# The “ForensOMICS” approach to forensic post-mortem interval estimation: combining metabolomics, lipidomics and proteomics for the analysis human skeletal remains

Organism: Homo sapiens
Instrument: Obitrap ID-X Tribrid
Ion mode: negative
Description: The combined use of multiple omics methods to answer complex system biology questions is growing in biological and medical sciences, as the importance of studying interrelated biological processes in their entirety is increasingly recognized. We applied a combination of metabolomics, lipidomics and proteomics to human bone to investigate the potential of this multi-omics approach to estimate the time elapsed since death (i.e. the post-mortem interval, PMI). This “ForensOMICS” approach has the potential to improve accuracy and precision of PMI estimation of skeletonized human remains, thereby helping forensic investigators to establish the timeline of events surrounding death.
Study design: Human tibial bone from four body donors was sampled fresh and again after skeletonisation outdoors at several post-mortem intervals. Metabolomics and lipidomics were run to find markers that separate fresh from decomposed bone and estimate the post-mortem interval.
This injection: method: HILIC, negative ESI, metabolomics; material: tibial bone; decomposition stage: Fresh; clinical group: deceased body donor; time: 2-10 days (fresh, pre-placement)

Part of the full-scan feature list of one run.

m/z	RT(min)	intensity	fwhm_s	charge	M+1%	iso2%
527.282	1.70	1.9e5	7	-	-	-
454.229	1.70	1.5e5	8	-	-	-
495.256	1.70	1.4e5	8	-	-	-
509.271	1.70	1.3e5	8	-	-	-
553.297	1.70	1.3e5	5	-	-	-
383.192	1.70	1.2e5	8	-	-	-
525.266	1.70	1.2e5	11	-	-	-
367.160	1.70	1.1e5	7	-	-	-
484.240	1.70	1.1e5	7	-	-	-
390.162	1.70	1.0e5	4	-	-	-
566.292	1.70	9.8e4	7	-	-	-
397.171	1.70	9.6e4	6	-	-	-
555.351	1.70	9.5e4	9	-	-	-
452.213	1.70	9.2e4	9	-	-	-
375.216	1.70	8.9e4	5	-	-	-
445.206	1.70	8.9e4	3	-	-	-
554.293	1.70	8.4e4	11	-	-	-
572.304	1.70	8.3e4	5	-	-	-
384.224	1.70	8.1e4	6	-	-	-
487.252	1.70	7.2e4	12	-	-	-
501.231	1.70	6.9e4	6	-	-	-
356.192	1.70	6.8e4	7	-	-	-
496.239	1.70	6.7e4	4	-	-	-
622.318	1.70	6.6e4	9	-	-	-
359.221	1.70	6.0e4	6	-	-	-
568.307	1.70	5.9e4	10	-	-	-
514.249	1.70	5.9e4	4	-	-	-
570.373	1.70	5.3e4	4	-	-	-
693.320	1.70	5.1e4	7	-	-	-
592.309	1.70	4.8e4	4	-	-	-
379.160	1.70	4.8e4	4	-	-	-
442.229	1.71	1.6e5	7	-	-	-
363.142	1.71	1.2e5	6	-	-	-
399.186	1.71	1.1e5	8	-	-	-
472.239	1.71	1.1e5	8	-	-	-
387.187	1.71	8.5e4	8	-	-	-
654.344	1.71	7.5e4	5	-	-	-
541.298	1.71	7.4e4	7	-	-	-
363.179	1.71	6.4e4	6	-	-	-
352.220	1.71	5.9e4	5	-	-	-
461.200	1.71	5.4e4	4	-	-	-
514.323	1.71	5.2e4	9	-	-	-
534.982	1.72	2.0e5	5	-	-	-
486.255	1.72	1.0e5	7	-	-	-
522.983	1.72	1.0e5	4	-	-	-
444.208	1.72	8.7e4	8	-	-	-
466.229	1.72	8.5e4	8	-	-	-
553.335	1.72	7.2e4	8	-	-	-
469.277	1.72	5.8e4	8	-	-	-
481.278	1.72	5.6e4	11	-	-	-
449.273	1.73	2.3e5	9	-	-	-
369.176	1.73	1.8e5	8	-	-	-
426.234	1.73	1.7e5	8	-	-	-
353.181	1.73	1.5e5	8	-	-	-
424.218	1.73	1.5e5	9	-	-	-
371.192	1.73	1.5e5	8	-	-	-
440.249	1.73	1.3e5	6	-	-	-
562.955	1.73	1.3e5	5	-	-	-
398.239	1.73	1.3e5	6	-	-	-
387.273	1.73	1.3e5	8	-	-	-
456.245	1.73	1.3e5	8	-	-	-
354.233	1.73	1.2e5	7	-	-	-
430.229	1.73	1.2e5	8	-	-	-
355.161	1.73	1.1e5	7	-	-	-
416.213	1.73	1.1e5	7	-	-	-
392.975	1.73	1.1e5	6	-	-	-
382.208	1.73	1.0e5	8	-	-	-
438.234	1.73	1.0e5	8	-	-	-
569.292	1.73	9.2e4	7	-	-	-
427.217	1.73	8.7e4	5	-	-	-
521.271	1.73	8.6e4	7	-	-	-
381.176	1.73	8.5e4	9	-	-	-
535.019	1.73	8.4e4	7	-	-	-
585.323	1.73	8.3e4	9	-	-	-
446.224	1.73	7.3e4	6	-	-	-
368.228	1.73	6.6e4	5	-	-	-
555.313	1.73	6.5e4	8	-	-	-
473.236	1.73	6.5e4	11	-	-	-
480.244	1.73	6.2e4	8	-	-	-
483.293	1.73	5.6e4	5	-	-	-
369.263	1.73	5.2e4	12	-	-	-
375.165	1.73	4.8e4	7	-	-	-
465.268	1.73	4.8e4	8	-	-	-
389.181	1.73	4.6e4	4	-	-	-
393.176	1.73	4.5e4	6	-	-	-
431.227	1.73	3.9e4	8	-	-	-
373.207	1.74	1.5e5	7	-	-	-
357.176	1.74	1.4e5	8	-	-	-
367.197	1.74	1.2e5	9	-	-	-
401.202	1.74	1.2e5	8	-	-	-
515.282	1.74	9.1e4	11	-	-	-
511.287	1.74	8.6e4	9	-	-	-
452.249	1.74	8.2e4	9	-	-	-
500.271	1.74	8.2e4	5	-	-	-
361.237	1.74	7.9e4	12	-	-	-
594.324	1.74	7.0e4	4	-	-	-
403.218	1.74	6.7e4	5	-	-	-
552.363	1.74	6.7e4	5	-	-	-
623.450	1.74	6.4e4	11	-	-	-
506.988	1.74	6.4e4	6	-	-	-
402.198	1.74	5.9e4	8	-	-	-
431.212	1.74	5.8e4	6	-	-	-
394.208	1.74	5.8e4	8	-	-	-
457.227	1.74	5.4e4	5	-	-	-
611.313	1.74	4.8e4	5	-	-	-
539.319	1.74	4.8e4	11	-	-	-
391.196	1.74	4.6e4	9	-	-	-
475.270	1.74	4.2e4	4	-	-	-
355.197	1.75	1.8e5	8	-	-	-
359.192	1.75	1.5e5	6	-	-	-
385.207	1.75	1.4e5	7	-	-	-
399.223	1.75	1.3e5	7	-	-	-
444.244	1.75	9.5e4	7	-	-	-
415.218	1.75	9.3e4	9	-	-	-
506.289	1.75	9.2e4	4	-	-	-
387.223	1.75	9.2e4	6	-	-	-
523.287	1.75	8.8e4	9	-	-	-
388.219	1.75	8.6e4	7	-	-	-
487.287	1.75	8.2e4	7	-	-	-
463.253	1.75	8.1e4	9	-	-	-
413.202	1.75	7.8e4	6	-	-	-
429.233	1.75	7.7e4	9	-	-	-
361.150	1.75	7.6e4	8	-	-	-
498.255	1.75	6.9e4	5	-	-	-
682.376	1.75	6.3e4	4	-	-	-
593.358	1.75	6.1e4	5	-	-	-
426.271	1.75	6.0e4	7	-	-	-
508.304	1.75	5.8e4	4	-	-	-
411.223	1.75	5.7e4	8	-	-	-
551.282	1.75	5.7e4	7	-	-	-
551.318	1.75	5.1e4	8	-	-	-
514.286	1.75	5.1e4	5	-	-	-
379.196	1.75	4.7e4	10	-	-	-
386.203	1.75	4.3e4	7	-	-	-
622.355	1.75	4.1e4	3	-	-	-
369.213	1.76	1.7e5	9	-	-	-
470.260	1.76	1.1e5	7	-	-	-
395.191	1.76	9.6e4	6	-	-	-
468.244	1.76	9.3e4	8	-	-	-
458.261	1.76	8.8e4	8	-	-	-
482.260	1.76	8.4e4	8	-	-	-
381.212	1.76	7.8e4	10	-	-	-
388.171	1.76	7.5e4	8	-	-	-
536.300	1.76	7.2e4	5	-	-	-
410.239	1.76	7.0e4	6	-	-	-
537.303	1.76	6.9e4	11	-	-	-
499.288	1.76	6.5e4	7	-	-	-
375.273	1.76	6.4e4	9	-	-	-
526.287	1.76	6.2e4	5	-	-	-
422.281	1.76	6.1e4	12	-	-	-
467.191	1.76	5.6e4	8	-	-	-
445.228	1.76	5.6e4	7	-	-	-
405.211	1.76	5.5e4	11	-	-	-
377.194	1.76	5.1e4	8	-	-	-
416.250	1.76	4.0e4	4	-	-	-
597.361	1.76	4.0e4	4	-	-	-
379.228	1.76	3.9e4	4	-	-	-
472.276	1.77	1.1e5	8	-	-	-
610.356	1.77	7.3e4	11	-	-	-
496.275	1.77	6.6e4	7	-	-	-
414.234	1.77	6.3e4	8	-	-	-
412.255	1.77	6.3e4	9	-	-	-
425.238	1.77	5.8e4	6	-	-	-
443.212	1.77	5.7e4	8	-	-	-
424.254	1.77	4.9e4	7	-	-	-
599.339	1.77	4.8e4	9	-	-	-
403.196	1.77	4.6e4	8	-	-	-
377.181	1.77	4.5e4	8	-	-	-
357.213	1.77	4.4e4	5	-	-	-
370.196	1.77	4.1e4	6	-	-	-
372.175	1.77	4.0e4	6	-	-	-
493.317	1.77	4.0e4	11	-	-	-
613.355	1.77	3.9e4	10	-	-	-
437.216	1.78	1.4e5	9	-	-	-
415.254	1.78	1.3e5	7	-	-	-
397.207	1.78	1.2e5	6	-	-	-
383.228	1.78	9.3e4	8	-	-	-
367.233	1.78	7.2e4	6	-	-	-
571.346	1.78	5.0e4	6	-	-	-
353.158	1.78	4.0e4	7	-	-	-
444.281	1.79	1.1e5	5	-	-	-
525.302	1.79	1.0e5	12	-	-	-
454.265	1.79	9.9e4	9	-	-	-
413.238	1.79	9.3e4	8	-	-	-
401.239	1.79	8.7e4	7	-	-	-
469.108	1.79	7.7e4	6	-	-	-
409.207	1.79	7.1e4	10	-	-	-
411.200	1.79	6.7e4	11	-	-	-
445.243	1.79	6.7e4	11	-	-	-
498.291	1.79	6.0e4	6	-	-	-
398.276	1.79	6.0e4	8	-	-	-
396.260	1.79	5.0e4	6	-	-	-
580.305	1.79	4.7e4	5	-	-	-
724.870	1.80	1.4e5	8	-	-	-
397.244	1.80	1.3e5	8	-	-	-
500.307	1.80	9.1e4	5	-	-	-
443.249	1.80	7.7e4	8	-	-	-
395.228	1.80	7.7e4	8	-	-	-
442.265	1.80	7.2e4	5	-	-	-
569.100	1.80	7.2e4	6	-	-	-
512.270	1.80	5.4e4	8	-	-	-
596.335	1.80	5.3e4	8	-	-	-
441.233	1.80	5.2e4	9	-	-	-
371.228	1.80	4.9e4	8	-	-	-
372.212	1.80	4.3e4	7	-	-	-
865.563	1.80	4.2e4	18	-	-	-
409.185	1.80	4.1e4	6	-	-	-
441.269	1.80	3.9e4	7	-	-	-
501.113	1.81	1.1e5	6	-	-	-
369.249	1.81	9.9e4	8	-	-	-
427.254	1.81	9.3e4	9	-	-	-
420.282	1.81	8.3e4	11	-	-	-
537.096	1.81	7.2e4	6	-	-	-
453.924	1.81	6.5e4	9	-	-	-
537.341	1.81	6.2e4	11	-	-	-
403.209	1.81	5.5e4	10	-	-	-
513.341	1.81	5.5e4	11	-	-	-
526.865	1.81	4.7e4	4	-	-	-
363.202	1.81	4.3e4	5	-	-	-
673.070	1.81	4.2e4	6	-	-	-
358.197	1.81	4.1e4	9	-	-	-
411.258	1.81	4.1e4	9	-	-	-
401.121	1.82	1.3e5	5	-	-	-
719.091	1.82	1.2e5	6	-	-	-
559.022	1.82	1.1e5	8	-	-	-
413.216	1.82	5.9e4	10	-	-	-
421.185	1.82	5.9e4	12	-	-	-
583.170	1.82	5.8e4	7	-	-	-
637.088	1.82	5.3e4	6	-	-	-
510.880	1.82	4.5e4	12	-	-	-
458.877	1.82	4.1e4	7	-	-	-
433.126	1.83	1.9e5	5	-	-	-
435.200	1.83	1.4e5	10	-	-	-
651.103	1.83	1.4e5	6	-	-	-
449.212	1.83	7.9e4	6	-	-	-
787.077	1.83	7.6e4	6	-	-	-
623.342	1.83	7.0e4	5	-	-	-
585.360	1.83	7.0e4	6	-	-	-
395.205	1.83	6.9e4	14	-	-	-
855.064	1.83	6.5e4	6	-	-	-
481.144	1.83	5.2e4	4	-	-	-
635.162	1.83	5.1e4	9	-	-	-
374.905	1.83	4.8e4	8	-	-	-
651.157	1.83	4.8e4	6	-	-	-
653.427	1.83	4.7e4	5	-	-	-
413.275	1.83	4.5e4	5	-	-	-
599.089	1.83	4.4e4	4	-	-	-
425.274	1.83	4.0e4	5	-	-	-
536.882	1.84	2.0e5	6	-	-	-
447.196	1.84	1.6e5	6	-	-	-
539.357	1.84	1.6e5	14	1	35	-
383.240	1.84	1.2e5	6	-	-	-
443.285	1.84	9.2e4	8	-	-	-
515.182	1.84	8.6e4	6	-	-	-
385.244	1.84	7.8e4	5	-	-	-
358.992	1.84	7.8e4	12	-	-	-
557.367	1.84	7.4e4	15	-	-	-
377.160	1.84	7.0e4	6	-	-	-
480.281	1.84	6.6e4	8	-	-	-
499.188	1.84	6.5e4	5	-	-	-
514.021	1.84	6.0e4	6	-	-	-
395.128	1.84	5.8e4	6	-	-	-
457.264	1.84	5.5e4	6	-	-	-
567.175	1.84	4.9e4	7	-	-	-
535.363	1.84	4.8e4	5	-	-	-
625.359	1.84	4.4e4	5	-	-	-
703.150	1.84	4.3e4	6	-	-	-
585.186	1.84	4.1e4	8	-	-	-
362.939	1.84	4.1e4	6	-	-	-
467.263	1.84	4.1e4	7	-	-	-
423.236	1.84	4.0e4	14	-	-	-
954.980	1.84	4.0e4	5	-	-	-
468.895	1.85	1.9e5	8	-	-	-
400.907	1.85	1.6e5	6	-	-	-
604.869	1.85	1.5e5	7	-	-	-
440.996	1.85	1.4e5	6	-	-	-
378.917	1.85	1.4e5	8	-	-	-
431.201	1.85	1.4e5	9	1	42	-
446.904	1.85	1.2e5	8	-	-	-
792.857	1.85	1.2e5	7	-	-	-
487.001	1.85	1.1e5	7	-	-	-
514.891	1.85	1.1e5	8	-	-	-
672.856	1.85	1.1e5	7	-	-	-
582.878	1.85	1.1e5	8	-	-	-
463.325	1.85	1.0e5	11	-	-	-
361.198	1.85	8.8e4	6	-	-	-
375.040	1.85	8.8e4	5	-	-	-
419.205	1.85	8.6e4	8	-	-	-
387.259	1.85	8.5e4	7	-	-	-
429.247	1.85	8.4e4	11	-	-	-
740.843	1.85	8.3e4	6	-	-	-
363.253	1.85	8.3e4	13	-	-	-
472.312	1.85	8.1e4	5	-	-	-
565.333	1.85	7.4e4	8	-	-	-
860.843	1.85	6.5e4	6	-	-	-
377.002	1.85	6.5e4	8	-	-	-
451.228	1.85	6.2e4	6	-	-	-
442.892	1.85	6.2e4	8	-	-	-
413.157	1.85	5.7e4	4	-	-	-
423.007	1.85	5.7e4	7	-	-	-
397.280	1.85	5.5e4	4	-	-	-
455.285	1.85	5.4e4	5	-	-	-
499.237	1.85	5.2e4	7	-	-	-
517.198	1.85	5.1e4	9	-	-	-
519.215	1.85	4.7e4	4	-	-	-
876.817	1.85	4.4e4	4	-	-	-
578.867	1.85	4.4e4	10	-	-	-
373.244	1.85	4.3e4	6	-	-	-
463.115	1.85	4.2e4	5	-	-	-
369.190	1.85	4.1e4	8	-	-	-
531.102	1.85	4.0e4	4	-	-	-
512.307	1.85	4.0e4	5	-	-	-
451.021	1.85	3.9e4	12	-	-	-
643.441	1.86	5.8e4	8	-	-	-
718.853	1.86	4.1e4	6	-	-	-
377.218	1.86	4.0e4	7	-	-	-
374.044	1.87	1.1e5	9	-	-	-
650.866	1.87	5.6e4	9	-	-	-
801.093	1.87	4.9e4	9	-	-	-
387.201	1.87	4.6e4	12	-	-	-
361.165	1.88	1.2e5	8	-	-	-
869.080	1.88	5.6e4	8	-	-	-
695.438	1.88	4.3e4	4	-	-	-
394.173	1.89	1.8e5	9	-	-	-
733.106	1.89	8.4e4	5	-	-	-
417.218	1.89	4.2e4	7	-	-	-
545.118	1.89	4.2e4	8	-	-	-
529.145	1.90	2.1e5	9	1	28	-
529.303	1.91	1.4e5	9	-	-	-
597.132	1.91	1.4e5	9	1	31	-
665.119	1.91	1.1e5	9	1	26	-
389.216	1.91	4.8e4	13	-	-	-
415.291	1.91	4.7e4	7	-	-	-
485.277	1.92	2.1e5	7	1	26	-
651.373	1.92	7.5e4	4	1	40	-
527.269	1.92	7.3e4	8	-	-	-
771.543	1.92	6.6e4	6	1	53	-
980.977	1.92	5.6e4	5	-	-	-
491.322	1.92	5.6e4	11	-	-	-
477.131	1.92	5.0e4	5	-	-	-
618.356	1.92	4.8e4	5	-	-	-
657.457	1.92	1.7e5	5	1	51	-
395.242	1.92	1.5e5	6	1	29	-
511.078	1.92	1.1e5	4	1	36	-
445.294	1.92	9.7e4	8	1	28	-
361.062	1.92	9.2e4	7	1	33	-
573.329	1.92	8.9e4	6	1	38	-
387.214	1.92	6.9e4	15	-	-	-
380.044	1.92	6.2e4	4	-	-	-
673.355	1.92	5.7e4	4	-	-	-
593.349	1.92	5.5e4	5	-	-	-
624.319	1.92	5.4e4	4	-	-	-
525.341	1.92	4.9e4	4	-	-	-
409.144	1.92	4.4e4	8	-	-	-
623.473	1.93	5.2e4	7	-	-	-
405.088	1.93	4.3e4	5	-	-	-
405.248	1.93	4.1e4	10	-	-	-
433.010	1.94	1.1e5	14	1	34	-
359.186	1.94	8.5e4	6	-	-	-
507.029	1.94	7.1e4	15	-	-	-
510.233	1.94	6.2e4	5	-	-	-
389.253	1.94	6.1e4	9	-	-	-
497.026	1.94	5.5e4	10	-	-	-
357.190	1.94	5.5e4	11	-	-	-
370.222	1.94	5.4e4	3	-	-	-
376.023	1.94	4.2e4	10	-	-	-
389.075	1.95	1.3e5	7	1	31	22
359.206	1.95	8.4e4	7	-	-	-
373.201	1.95	6.1e4	11	-	-	-
373.221	1.95	5.3e4	21	-	-	-
591.461	1.95	4.4e4	8	1	44	-
747.122	1.95	4.1e4	3	-	-	-
665.389	1.95	3.9e4	4	-	-	-
357.012	1.96	6.9e4	12	1	31	-
524.248	1.96	4.8e4	6	-	-	-
435.294	1.96	4.8e4	8	-	-	-
375.023	1.97	1.4e5	10	-	-	-
543.160	1.98	1.6e5	7	1	24	-
439.352	1.98	1.2e5	7	1	33	-
611.147	1.98	9.3e4	6	1	25	-
645.418	1.98	4.1e4	7	-	-	-
637.488	1.99	7.1e4	11	1	55	-
785.558	1.99	5.5e4	5	1	79	-
645.511	1.99	4.9e4	9	1	39	-
679.405	1.99	4.3e4	4	-	-	-
367.230	2.00	2.1e5	7	-	-	-
671.472	2.00	1.9e5	6	1	43	-
475.173	2.00	1.9e5	7	1	31	-
521.081	2.00	1.4e5	6	1	49	31
413.253	2.00	1.1e5	9	1	33	15
417.209	2.00	1.1e5	6	-	-	-
527.357	2.00	6.0e4	22	1	49	-
421.235	2.00	5.5e4	5	-	-	-
553.330	2.00	5.4e4	5	-	-	-
679.135	2.00	5.4e4	7	-	-	-
587.096	2.00	5.1e4	6	-	-	-
638.335	2.00	4.3e4	6	-	-	-
452.276	2.00	4.2e4	6	-	-	-
456.342	2.00	4.2e4	7	-	-	-
459.147	2.00	4.1e4	7	-	-	-
